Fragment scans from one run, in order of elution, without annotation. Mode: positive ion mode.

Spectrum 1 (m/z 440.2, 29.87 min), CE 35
DOMINANT [25-100%]: 160.0 / 161.1 / 191.0 / 192.1 / 365.2 / 395.3 / 396.2
INTERMEDIATE [5-25%]: 148.0 / 149.0 / 189.9 / 335.1 / 353.2 / 354.2 / 364.2 / 379.2 / 422.1
MINOR [0-5%]: 172.0 / 173.1 / 182.1 / 202.2 / 203.1 / 215.1 / 238.2 / 239.1 / 257.0 / 269.1 / 317.2 / 334.2 / 361.2 / 373.3 / 378.2 / 397.1 / 409.3 / 431.0

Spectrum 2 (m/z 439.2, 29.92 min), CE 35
DOMINANT [25-100%]: 159.9 / 191.1 / 364.2 / 395.2
INTERMEDIATE [5-25%]: 148.0 / 190.0 / 214.1 / 256.0 / 352.1 / 353.2 / 396.1
MINOR [0-5%]: 172.0 / 202.1 / 238.0 / 316.1 / 334.2 / 360.2 / 372.3 / 377.1 / 378.2 / 408.3

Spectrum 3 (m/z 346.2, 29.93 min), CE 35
DOMINANT [25-100%]: 213.0
INTERMEDIATE [5-25%]: 185.1
MINOR [0-5%]: 184.2

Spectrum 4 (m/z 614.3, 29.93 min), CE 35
DOMINANT [25-100%]: 485.3 / 532.1 / 551.9 / 568.2 / 570.3 / 580.4 / 590.2 / 595.4 / 596.4 / 603.0
INTERMEDIATE [5-25%]: 224.3 / 248.1 / 367.1 / 371.2 / 384.4 / 416.3 / 434.2 / 451.7 / 467.2 / 480.5 / 495.2 / 499.5 / 500.4 / 513.0 / 523.9 / 526.3 / 539.5 / 540.6 / 551.2 / 564.3 / 576.0 / 577.9 / 584.4 / 597.3 / 598.6 / 605.1

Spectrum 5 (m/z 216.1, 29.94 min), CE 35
DOMINANT [25-100%]: 126.0 / 198.0

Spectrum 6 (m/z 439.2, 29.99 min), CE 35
DOMINANT [25-100%]: 160.0 / 191.1 / 364.2 / 395.2
INTERMEDIATE [5-25%]: 148.0 / 190.0 / 202.0 / 256.2 / 352.2 / 353.3 / 378.2 / 396.1 / 408.2
MINOR [0-5%]: 172.0 / 214.0 / 238.1 / 316.2 / 334.3 / 360.2 / 372.2 / 421.2

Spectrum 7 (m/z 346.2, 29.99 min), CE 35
DOMINANT [25-100%]: 213.0
INTERMEDIATE [5-25%]: 184.1 / 185.0
MINOR [0-5%]: 328.1

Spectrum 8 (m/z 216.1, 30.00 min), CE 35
DOMINANT [25-100%]: 125.9 / 198.0

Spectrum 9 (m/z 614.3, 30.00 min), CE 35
DOMINANT [25-100%]: 533.0 / 542.8 / 548.4 / 569.5 / 570.5 / 580.0 / 596.4
INTERMEDIATE [5-25%]: 366.3 / 370.3 / 384.1 / 388.3 / 392.2 / 433.4 / 442.6 / 478.6 / 480.0 / 494.3 / 498.5 / 504.0 / 517.5 / 530.5 / 550.3 / 552.2 / 556.5 / 561.2 / 564.7 / 568.7 / 573.5 / 576.2 / 576.9 / 578.3 / 583.5 / 595.7 / 597.4 / 603.3 / 605.4

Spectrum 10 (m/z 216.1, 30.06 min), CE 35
DOMINANT [25-100%]: 126.0 / 198.0

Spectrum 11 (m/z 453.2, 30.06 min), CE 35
DOMINANT [25-100%]: 205.1 / 409.3
INTERMEDIATE [5-25%]: 160.1 / 364.2 / 367.2 / 435.3
MINOR [0-5%]: 184.1 / 202.1 / 250.1 / 302.2 / 391.3 / 408.0

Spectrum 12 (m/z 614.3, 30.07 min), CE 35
DOMINANT [25-100%]: 566.2 / 570.5 / 596.3
INTERMEDIATE [5-25%]: 260.0 / 292.3 / 320.2 / 343.2 / 345.3 / 354.9 / 366.2 / 385.9 / 400.5 / 415.2 / 430.8 / 442.5 / 451.9 / 467.4 / 476.0 / 477.6 / 481.6 / 483.6 / 487.3 / 490.6 / 499.6 / 516.3 / 520.9 / 539.4 / 556.5 / 560.3 / 564.2 / 571.5 / 594.3 / 597.4 / 598.8 / 603.0 / 603.7

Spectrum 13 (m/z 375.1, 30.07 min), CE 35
DOMINANT [25-100%]: 151.0 / 169.0 / 235.0 / 243.1 / 339.2 / 356.2 / 357.1 / 365.8
INTERMEDIATE [5-25%]: 122.9 / 127.0 / 147.0 / 189.1 / 193.0 / 212.1 / 213.1 / 217.0 / 226.2 / 228.1 / 242.1 / 244.1 / 282.1 / 285.0 / 286.1 / 300.0 / 303.1 / 317.5 / 321.0 / 338.2 / 340.1 / 341.5 / 358.3 / 360.0 / 366.7
MINOR [0-5%]: 132.2 / 247.2 / 333.2

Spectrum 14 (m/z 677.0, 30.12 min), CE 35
DOMINANT [25-100%]: 502.1 / 513.5 / 545.4 / 632.7 / 640.6 / 647.6 / 658.4 / 659.5
INTERMEDIATE [5-25%]: 274.8 / 331.2 / 437.8 / 443.4 / 449.9 / 452.2 / 457.4 / 466.0 / 477.4 / 514.3 / 515.4 / 516.3 / 517.1 / 526.3 / 531.4 / 542.2 / 543.4 / 572.3 / 587.3 / 601.9 / 602.8 / 607.1 / 611.0 / 612.2 / 637.3 / 639.9 / 642.6 / 667.9

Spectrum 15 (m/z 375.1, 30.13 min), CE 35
DOMINANT [25-100%]: 150.9 / 169.0 / 193.0 / 235.1 / 243.1 / 339.0 / 356.3 / 357.2
INTERMEDIATE [5-25%]: 127.0 / 146.9 / 175.1 / 189.0 / 205.0 / 217.1 / 226.0 / 228.0 / 242.4 / 244.0 / 285.0 / 286.1 / 300.1 / 303.0 / 320.9 / 329.2 / 358.2 / 362.4 / 365.5 / 366.2
MINOR [0-5%]: 148.0 / 212.2 / 213.2 / 256.1 / 256.9 / 262.4 / 282.1 / 299.2

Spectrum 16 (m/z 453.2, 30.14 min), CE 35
DOMINANT [25-100%]: 205.1 / 409.2
INTERMEDIATE [5-25%]: 160.0 / 364.3 / 367.3 / 408.2 / 435.2
MINOR [0-5%]: 202.1 / 227.1 / 250.2 / 268.0 / 372.3 / 444.3

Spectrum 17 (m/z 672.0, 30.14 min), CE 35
DOMINANT [25-100%]: 281.3 / 509.2 / 591.0 / 653.5 / 654.4
INTERMEDIATE [5-25%]: 279.2 / 289.4 / 312.2 / 329.4 / 345.5 / 349.3 / 359.0 / 374.1 / 413.7 / 434.3 / 453.7 / 489.7 / 508.2 / 510.1 / 525.0 / 541.3 / 549.3 / 553.3 / 556.3 / 567.9 / 585.3 / 594.2 / 601.4 / 610.6 / 613.8 / 617.6 / 627.5 / 628.3 / 639.3 / 642.7 / 655.5

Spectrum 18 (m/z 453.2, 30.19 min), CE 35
DOMINANT [25-100%]: 205.0 / 409.3
INTERMEDIATE [5-25%]: 160.0 / 364.2 / 367.2
MINOR [0-5%]: 202.1 / 250.2 / 395.1 / 407.9 / 435.2 / 444.1

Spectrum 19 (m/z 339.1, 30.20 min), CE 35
DOMINANT [25-100%]: 303.1 / 320.5 / 321.1 / 329.8
INTERMEDIATE [5-25%]: 147.0 / 148.1 / 235.2 / 241.0 / 260.3 / 263.9 / 265.3 / 275.4 / 294.2 / 297.6 / 307.7 / 311.0 / 312.4 / 314.9 / 316.1 / 322.2 / 324.1 / 326.1 / 330.8
MINOR [0-5%]: 129.9 / 165.1 / 189.0 / 195.1 / 202.8 / 226.0 / 249.0 / 251.1 / 256.8 / 262.8 / 278.1 / 279.0 / 295.0

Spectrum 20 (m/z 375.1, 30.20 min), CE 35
DOMINANT [25-100%]: 151.0 / 169.0 / 193.0 / 235.0 / 243.1 / 339.1 / 356.4 / 357.2
INTERMEDIATE [5-25%]: 126.9 / 146.9 / 189.1 / 203.0 / 205.0 / 217.1 / 225.4 / 226.1 / 227.1 / 244.1 / 264.4 / 278.1 / 286.2 / 299.0 / 300.1 / 321.1 / 322.2 / 340.1 / 358.2 / 362.7 / 365.9 / 366.8 / 368.8
MINOR [0-5%]: 268.2 / 285.1 / 303.2 / 324.8 / 338.0

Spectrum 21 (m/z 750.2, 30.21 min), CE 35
DOMINANT [25-100%]: 287.1 / 587.7 / 603.1 / 642.7 / 652.0 / 659.8 / 673.9 / 675.1 / 679.5 / 689.9 / 703.1 / 710.3 / 731.3 / 732.3 / 733.6 / 737.5 / 738.3 / 739.1
INTERMEDIATE [5-25%]: 327.2 / 330.5 / 395.2 / 411.1 / 413.3 / 444.1 / 456.4 / 489.1 / 529.2 / 533.1 / 538.2 / 618.2 / 619.5 / 620.6 / 625.2 / 644.5 / 684.0 / 711.5

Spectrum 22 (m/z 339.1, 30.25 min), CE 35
DOMINANT [25-100%]: 320.9 / 329.8
INTERMEDIATE [5-25%]: 175.0 / 176.9 / 258.2 / 261.1 / 265.4 / 279.1 / 293.1 / 294.1 / 300.1 / 303.1 / 311.4 / 315.6 / 322.1 / 323.7
MINOR [0-5%]: 120.3 / 147.0 / 157.0 / 179.2 / 209.9 / 225.0 / 228.4 / 231.0 / 245.2 / 257.2 / 267.3 / 282.4 / 291.9 / 297.4 / 308.1 / 308.8 / 316.7 / 319.2 / 332.3 / 333.2

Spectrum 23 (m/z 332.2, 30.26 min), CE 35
DOMINANT [25-100%]: 213.0 / 314.2
INTERMEDIATE [5-25%]: 185.0 / 211.0
MINOR [0-5%]: 243.1 / 322.9

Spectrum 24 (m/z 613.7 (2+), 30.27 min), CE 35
DOMINANT [25-100%]: 223.1 / 224.1 / 400.3 / 485.4 / 528.3 / 529.3 / 560.0 / 570.4 / 573.6 / 596.0 / 596.7 / 704.0 / 737.8 / 771.4 / 797.7 / 869.3 / 901.4 / 1098.7
INTERMEDIATE [5-25%]: 245.0 / 293.2 / 343.0 / 395.1 / 425.6 / 499.2 / 501.4 / 569.5 / 572.8 / 574.3 / 578.4 / 581.6 / 646.8 / 732.2 / 755.7 / 786.2 / 817.2 / 829.9

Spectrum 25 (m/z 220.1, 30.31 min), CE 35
DOMINANT [25-100%]: 89.9 / 202.0
INTERMEDIATE [5-25%]: 184.0
MINOR [0-5%]: 71.8 / 116.0 / 174.0

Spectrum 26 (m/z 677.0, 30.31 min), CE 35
DOMINANT [25-100%]: 236.3 / 347.1 / 369.3 / 395.2 / 422.3 / 451.7 / 469.8 / 476.2 / 477.3 / 488.2 / 501.4 / 514.9 / 517.3 / 530.7 / 555.5 / 557.5 / 569.0 / 658.4 / 659.3 / 660.5 / 668.0
INTERMEDIATE [5-25%]: 283.6 / 297.2 / 320.3 / 335.0 / 396.2 / 417.4 / 418.3 / 485.2 / 490.3 / 500.3 / 512.5 / 529.1 / 600.6 / 614.4 / 616.6

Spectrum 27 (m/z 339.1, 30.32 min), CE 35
DOMINANT [25-100%]: 320.8
INTERMEDIATE [5-25%]: 177.0 / 259.7 / 265.2 / 293.0 / 293.9 / 295.2 / 303.0 / 315.5 / 321.9 / 324.0 / 329.4 / 330.2 / 332.9
MINOR [0-5%]: 109.8 / 119.9 / 147.1 / 215.3 / 224.2 / 247.0 / 249.0 / 254.1 / 255.0 / 258.1 / 274.2 / 282.1 / 285.1 / 287.3 / 291.9 / 298.1 / 307.4 / 309.0 / 311.3 / 316.8 / 325.8 / 327.2

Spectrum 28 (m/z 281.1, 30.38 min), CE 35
DOMINANT [25-100%]: 182.0
INTERMEDIATE [5-25%]: 135.9 / 235.0 / 263.0 / 264.1
MINOR [0-5%]: 191.1 / 200.1 / 272.0

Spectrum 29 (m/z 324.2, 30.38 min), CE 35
DOMINANT [25-100%]: 268.1
MINOR [0-5%]: 212.1 / 306.1 / 314.9

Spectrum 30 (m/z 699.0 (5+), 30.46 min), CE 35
DOMINANT [25-100%]: 308.8 / 616.4 / 920.0 / 953.1 / 959.1
INTERMEDIATE [5-25%]: 617.4 / 667.0 / 685.8 / 715.1 / 739.3 / 805.9 / 868.6 / 908.6 / 914.0 / 920.6 / 926.1 / 940.9 / 941.7 / 947.2
MINOR [0-5%]: 382.2 / 420.2 / 519.3 / 678.7 / 708.1 / 743.7 / 756.6 / 823.7 / 824.5 / 835.5 / 863.1 / 888.7 / 893.2 / 895.0 / 907.9 / 943.5

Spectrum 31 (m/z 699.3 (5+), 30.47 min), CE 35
DOMINANT [25-100%]: 308.8 / 616.4 / 920.2 / 953.2 / 959.2
INTERMEDIATE [5-25%]: 617.5 / 685.8 / 715.2 / 805.8 / 835.9 / 868.8 / 908.0 / 914.0 / 926.1 / 941.1 / 947.3
MINOR [0-5%]: 420.4 / 519.4 / 666.8 / 667.5 / 708.4 / 710.5 / 719.9 / 739.3 / 739.9 / 892.4 / 895.2 / 908.7 / 914.7 / 919.6 / 921.3 / 952.6 / 1140.4 / 1154.9 / 1204.5

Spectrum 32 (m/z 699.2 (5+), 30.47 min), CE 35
DOMINANT [25-100%]: 308.8 / 616.4 / 920.1 / 953.1 / 959.1
INTERMEDIATE [5-25%]: 420.3 / 617.5 / 685.8 / 739.5 / 805.8 / 835.7 / 908.0 / 914.1 / 926.2 / 941.2 / 947.1
MINOR [0-5%]: 519.5 / 667.0 / 680.8 / 681.6 / 703.8 / 715.1 / 798.7 / 823.5 / 863.6 / 868.5 / 869.1 / 892.6 / 908.8 / 913.5 / 921.1 / 1037.0 / 1204.7 / 1280.9

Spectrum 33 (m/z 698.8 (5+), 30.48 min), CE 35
DOMINANT [25-100%]: 308.7 / 616.4 / 920.0 / 940.9 / 952.9
INTERMEDIATE [5-25%]: 685.8 / 715.0 / 764.0 / 835.5 / 868.7 / 908.1 / 914.0 / 926.0 / 946.9 / 959.0
MINOR [0-5%]: 299.7 / 420.3 / 617.4 / 667.2 / 680.3 / 681.2 / 683.2 / 689.3 / 719.7 / 739.3 / 805.7 / 813.8 / 823.4 / 892.4 / 907.2 / 949.9 / 953.7 / 972.6 / 1008.7 / 1140.3

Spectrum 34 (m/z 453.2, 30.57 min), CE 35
DOMINANT [25-100%]: 160.1 / 205.1 / 409.3
INTERMEDIATE [5-25%]: 191.1 / 237.0 / 364.2 / 367.3 / 408.3 / 435.2
MINOR [0-5%]: 202.1 / 241.9 / 250.0 / 268.0 / 320.0 / 336.4 / 372.1 / 373.5 / 410.2 / 422.3

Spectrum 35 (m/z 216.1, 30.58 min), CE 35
DOMINANT [25-100%]: 125.9 / 198.0

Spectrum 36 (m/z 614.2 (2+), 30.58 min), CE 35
DOMINANT [25-100%]: 244.0 / 287.9 / 334.0 / 378.0 / 452.1 / 468.2 / 485.3 / 496.1 / 507.0 / 513.5 / 557.5 / 564.4 / 570.4 / 578.2 / 595.4 / 596.1 / 596.9 / 762.5 / 763.2
INTERMEDIATE [5-25%]: 256.4 / 394.3 / 400.7 / 410.2 / 481.5 / 491.5 / 498.4 / 517.6 / 533.3 / 547.0 / 559.6 / 576.9 / 597.6 / 602.7 / 687.6 / 741.8 / 786.5

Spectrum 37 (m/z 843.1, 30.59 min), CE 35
DOMINANT [25-100%]: 575.8 / 593.5 / 672.5 / 824.1 / 825.4
INTERMEDIATE [5-25%]: 279.4 / 335.1 / 451.3 / 495.4 / 514.7 / 531.3 / 535.4 / 538.6 / 549.2 / 559.4 / 568.4 / 577.5 / 586.5 / 613.1 / 622.9 / 624.1 / 654.4 / 669.4 / 679.3 / 680.3 / 684.6 / 696.1 / 705.6 / 710.6 / 714.1 / 745.0 / 753.2 / 754.7 / 765.1 / 796.2 / 798.6

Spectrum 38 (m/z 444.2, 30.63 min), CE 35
DOMINANT [25-100%]: 276.8 / 363.1 / 380.9
INTERMEDIATE [5-25%]: 230.9 / 326.9 / 344.5 / 345.3 / 408.9 / 426.2 / 427.0
MINOR [0-5%]: 126.9 / 196.3 / 197.0 / 198.0 / 215.2 / 223.1 / 230.1 / 247.1 / 248.5 / 249.2 / 259.1 / 260.1 / 273.2 / 290.8 / 296.0 / 297.3 / 312.0 / 372.7 / 391.1 / 400.3 / 416.1

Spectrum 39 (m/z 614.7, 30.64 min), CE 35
DOMINANT [25-100%]: 333.9 / 335.1 / 378.0 / 452.3 / 453.3 / 485.2 / 496.1 / 570.4 / 596.3 / 597.3
INTERMEDIATE [5-25%]: 211.0 / 288.3 / 289.2 / 315.3 / 316.2 / 387.5 / 399.7 / 401.2 / 407.9 / 409.9 / 411.1 / 471.9 / 482.2 / 486.2 / 487.6 / 497.0 / 508.1 / 528.3 / 535.0 / 557.1 / 557.9 / 560.6 / 571.4 / 576.4 / 578.4 / 591.1

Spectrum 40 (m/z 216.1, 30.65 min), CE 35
DOMINANT [25-100%]: 126.0 / 198.1

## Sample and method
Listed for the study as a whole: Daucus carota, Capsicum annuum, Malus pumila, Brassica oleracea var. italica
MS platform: LTQ-FT (Thermo Fisher Scientific)
This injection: isolate: KDRI2022_SE62_KP010; organism: Citrus unshiu; tissue: peeled fruit
Dataset: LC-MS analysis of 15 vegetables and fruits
